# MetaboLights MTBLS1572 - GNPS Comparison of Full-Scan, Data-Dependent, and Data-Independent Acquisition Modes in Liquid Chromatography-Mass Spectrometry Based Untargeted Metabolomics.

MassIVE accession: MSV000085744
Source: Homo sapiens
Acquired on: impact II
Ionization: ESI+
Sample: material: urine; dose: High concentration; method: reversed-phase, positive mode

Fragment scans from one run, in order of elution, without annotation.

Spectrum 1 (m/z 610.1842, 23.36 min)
73.0469/8164;91.0578/2683;147.0661/1840;149.0455/2335;221.0847/2769;239.0959/2588;
266.9994/1825;281.0515/1556;285.0094/2554;299.0623/2749;355.0710/9556;356.0722/3237;
357.0694/1631;610.1851/10000

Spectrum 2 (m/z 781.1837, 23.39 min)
73.0470/166;223.0634/104;281.0524/84;355.0699/141;356.0713/107;357.0687/184;
371.0995/156;372.1006/97;373.1025/167;374.1004/78;447.1187/103;778.2287/104;
779.2261/104;781.1873/10000

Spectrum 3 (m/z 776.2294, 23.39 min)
73.0468/2886;223.0639/4277;281.0509/2195;297.0823/1930;299.0621/2206;355.0701/10000;
356.0702/2808;359.0287/2081;371.1008/8857;372.1024/2529;373.0990/2230;429.0890/2583;
445.1200/4470;776.2319/2542

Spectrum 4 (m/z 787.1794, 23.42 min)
784.1854/9536;785.1850/10000;787.1829/1539

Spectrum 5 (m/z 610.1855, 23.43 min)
73.0468/9966;91.0574/2269;147.0652/1454;149.0456/3157;221.0850/3071;239.0958/2094;
267.0002/1985;281.0518/2272;285.0099/2053;299.0613/2047;355.0699/9570;356.0701/3074;
357.0688/2059;610.1837/10000

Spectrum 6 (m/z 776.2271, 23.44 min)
73.0466/3020;223.0639/4395;281.0514/2413;299.0627/2299;341.0181/1793;355.0706/10000;
356.0708/3069;357.0689/2015;359.0287/2229;371.1015/7075;372.1026/2396;429.0891/2391;
445.1198/3840;776.2307/2394

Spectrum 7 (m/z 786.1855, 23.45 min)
783.1860/7832;784.1857/10000;786.1835/1875

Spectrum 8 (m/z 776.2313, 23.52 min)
73.0468/3064;223.0641/2793;281.0519/2089;299.0620/2678;341.0193/2163;355.0701/10000;
356.0717/2886;357.0691/2205;359.0298/2896;371.1011/8169;372.1019/2795;429.0894/2455;
445.1177/3879;776.2294/2048

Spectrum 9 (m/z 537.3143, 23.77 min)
64.9770/546;90.9763/754;329.1716/609;469.3274/10000;470.3332/3367;471.3329/599

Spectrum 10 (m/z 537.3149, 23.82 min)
90.9775/469;189.0152/564;329.1745/756;469.3289/10000;470.3324/2715;471.3321/529

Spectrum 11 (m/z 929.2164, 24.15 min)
355.0703/949;356.0729/589;371.1007/668;485.3028/917;929.2231/10000

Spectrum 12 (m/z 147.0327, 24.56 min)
60.9865/1104;62.9289/3540;62.9821/1324;64.9272/2944;64.9779/1320;80.9926/2031;
82.9884/1265;99.0036/1611;100.9992/2039;106.0044/3259;121.9664/2291;123.9645/1918;
124.0149/10000;142.0257/1160

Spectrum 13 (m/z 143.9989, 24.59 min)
60.9864/1833;62.9290/7383;62.9820/2067;64.9269/2703;64.9778/2000;78.9970/1884;
80.9930/3545;82.9884/1816;99.0036/2712;100.9990/3640;106.0045/3652;121.9664/4150;
124.0146/10000;142.0255/1353

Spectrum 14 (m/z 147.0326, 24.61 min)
60.9862/862;62.9290/1320;62.9820/818;64.9271/1188;64.9779/779;80.9928/1274;
82.9886/808;99.0035/1075;100.9989/1079;106.0043/3389;121.9660/904;123.9643/739;
124.0149/10000;142.0257/881

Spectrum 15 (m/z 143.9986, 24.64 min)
56.9420/1792;60.9864/2576;62.9290/7759;62.9821/2167;64.9273/2152;78.9968/2396;
80.9928/3323;82.9882/2435;99.0033/3208;100.9989/2563;106.0044/3521;121.9662/3750;
122.0191/2571;124.0153/10000

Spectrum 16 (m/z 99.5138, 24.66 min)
55.9347/502;56.9646/10000;57.9347/1953;59.9304/844;61.0072/704;70.0127/2170;
72.9366/472;79.0180/4624;87.0031/367;88.0234/7017;97.0097/411;97.0289/2361

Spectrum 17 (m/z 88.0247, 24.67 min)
54.9373/464;55.9342/2803;57.9348/10000;71.9408/318;72.9371/2242;74.9987/397;
81.9371/303;84.0033/636

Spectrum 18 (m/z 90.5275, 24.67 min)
55.9342/2177;56.9648/687;57.9346/10000;59.9300/4387;61.9277/718;71.0295/610;
71.9410/372;72.9371/1168;74.9978/405;84.0026/352;86.0186/474;87.0044/1204;
88.0042/622

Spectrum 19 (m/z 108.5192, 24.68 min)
55.9342/2299;57.9346/10000;71.9403/587;72.9371/2300;74.9977/685;77.9987/1179;
78.9990/1119;87.0042/5972;88.0043/5479;90.9474/1157;96.0093/2925;97.0097/7222;
99.9480/2438;106.0149/3516

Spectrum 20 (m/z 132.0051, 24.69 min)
57.9347/6089;59.9302/2729;78.9985/2131;80.9928/1013;88.0044/7397;89.0023/2637;
97.0097/10000;98.0074/3743;99.0041/1116;106.0150/4241;107.0126/1700;115.9645/2876;
116.9723/2749;117.9593/1188

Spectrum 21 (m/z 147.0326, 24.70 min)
59.9302/3452;60.9864/2393;62.9290/4312;64.9273/3931;78.9971/2324;80.9927/3877;
84.9601/5308;99.0032/3188;100.9990/2632;106.0044/3706;118.9675/2267;121.9660/2413;
122.0196/2264;124.0152/10000

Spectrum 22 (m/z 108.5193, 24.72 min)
55.9343/2964;57.9347/2798;72.9371/3052;77.9989/1855;78.9988/504;81.9378/410;
86.0065/648;87.0042/10000;88.0046/1859;90.9479/1580;96.0097/3545;97.0099/2332;
99.9482/3203;106.0151/878

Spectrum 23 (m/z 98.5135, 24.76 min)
55.9342/10000;56.9644/1591;57.9351/1117;59.9302/934;70.9418/793;71.9291/976;
71.9532/2252;72.9370/8462;77.9986/962;87.0045/3989;89.9634/2280;90.9480/3577;
96.0095/2854;97.0093/920

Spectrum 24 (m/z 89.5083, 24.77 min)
53.9388/696;55.9342/10000;56.9345/351;57.9343/1355;59.9305/473;72.9372/6924;
77.9991/543;81.9374/1062;86.0062/301;87.0043/5620

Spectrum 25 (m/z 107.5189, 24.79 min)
55.9342/3250;72.9371/3330;77.9988/1890;81.9374/480;86.0065/684;87.0040/10000;
90.9477/1672;95.0120/308;96.0094/4038;97.9524/304;99.9480/3914;100.9434/390;
105.0148/300

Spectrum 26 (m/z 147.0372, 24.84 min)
60.9865/2644;62.9819/2109;64.9778/2256;78.9971/2305;80.9926/3848;82.9885/1731;
88.9928/1111;97.0077/1205;99.0032/2900;100.9991/2729;106.0046/3721;122.0193/1710;
124.0150/10000;142.0248/1115

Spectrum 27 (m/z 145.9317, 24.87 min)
60.9863/2642;62.9820/2064;64.9780/1646;78.9969/2415;80.9926/3572;82.9884/1852;
90.9887/1062;97.0075/1338;99.0037/3750;100.9993/2467;106.0045/3833;122.0193/2233;
124.0151/10000;142.0255/1017

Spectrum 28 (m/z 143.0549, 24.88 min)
55.9344/2671;56.9423/10000;60.9865/687;62.9292/718;72.9370/2346;78.9970/1161;
80.9928/1239;83.0216/881;90.9481/764;97.9691/1814;104.0085/1334;113.9639/1283;
118.9430/1392;122.0194/1965

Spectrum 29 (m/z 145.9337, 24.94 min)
60.9865/2644;62.9823/2290;64.9779/1351;78.9970/2072;80.9929/4150;82.9888/1951;
97.0077/1438;99.0034/3528;100.9991/3557;104.0087/1531;106.0046/4426;122.0193/2152;
124.0152/10000;142.0257/1318

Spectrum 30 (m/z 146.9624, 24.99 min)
60.9864/2632;62.9823/1907;64.9782/1445;78.9970/1683;80.9927/3962;82.9881/1715;
88.9926/978;90.9884/1125;97.0074/1215;99.0035/3076;100.9993/2448;106.0046/3733;
122.0191/1289;124.0151/10000

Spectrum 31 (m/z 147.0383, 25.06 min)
60.9864/2108;62.9818/1843;64.9781/1186;78.9969/1583;80.9927/2837;82.9882/1165;
97.0077/1146;99.0036/2311;100.9991/2205;104.0092/765;106.0047/3796;122.0192/1637;
124.0150/10000;142.0250/1067

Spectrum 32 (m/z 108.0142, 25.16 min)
55.9343/3418;57.9350/450;72.9370/3499;77.9991/1069;81.9378/392;84.0027/322;
86.0073/601;87.0042/10000;90.9480/2102;95.0114/576;96.0096/5464;97.0093/454;
99.9481/4329;105.0144/387

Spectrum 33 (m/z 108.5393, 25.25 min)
55.9343/3848;57.9344/766;72.9373/2954;77.9989/1323;81.9373/884;86.0065/534;
87.0044/10000;90.9480/2408;96.0095/5112;99.9480/4277;105.0145/870;106.0151/434

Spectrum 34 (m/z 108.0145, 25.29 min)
55.9343/4231;72.9370/3425;77.9985/1199;81.9372/530;86.0065/822;87.0041/10000;
90.9475/2078;96.0095/5420;99.9479/3972;100.9443/453

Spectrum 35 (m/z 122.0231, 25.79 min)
55.9339/714;56.9649/1205;61.0396/10000;79.0184/1006;88.0238/2335;97.0287/1752;
99.9484/540

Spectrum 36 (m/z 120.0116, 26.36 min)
61.0398/10000;78.9847/781;78.9972/499;79.0181/829;88.0238/1443;96.9961/610;
97.0284/897
